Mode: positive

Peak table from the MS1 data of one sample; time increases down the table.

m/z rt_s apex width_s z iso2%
496.237 156 2.0e0 4 - -
112.019 157 1.2e1 3 - -
195.927 158 6.1e0 3 - -
422.171 158 1.3e1 5 - -
213.163 158 6.0e0 3 - -
155.036 159 3.3e1 3 - -
111.021 160 2.8e1 7 - -
371.014 160 2.1e1 3 - -
217.116 160 1.1e1 5 - -
145.929 160 1.0e1 6 - -
261.039 160 1.4e1 3 - -
114.972 161 1.3e1 10 - -
110.017 161 8.1e0 6 - -
156.966 161 7.1e0 3 - -
111.519 163 3.0e0 5 - -
112.017 163 1.0e1 8 - -
304.193 163 8.7e0 4 - -
115.965 164 1.3e1 5 - -
158.005 166 1.5e1 4 - -
159.968 166 9.1e0 8 - -
259.031 167 3.0e0 2 - -
100.508 167 4.1e0 5 - -
143.122 168 6.1e0 4 - -
202.953 169 8.1e0 4 - -
346.204 169 7.1e0 3 - -
347.885 169 3.0e0 3 - -
113.022 169 3.0e0 3 - -
186.962 170 2.8e1 5 - -
111.526 170 4.1e0 3 - -
111.022 170 2.2e1 9 - -
137.063 170 3.0e0 3 - -
100.510 171 9.1e0 7 - -
102.089 171 7.1e0 7 - -
155.991 171 4.1e0 5 - -
132.104 172 2.0e1 3 - -
126.962 173 5.1e0 3 - -
599.214 173 4.1e0 4 - -
116.078 173 3.0e0 7 - -
157.081 174 1.0e1 4 - -
140.972 174 2.1e0 4 - -
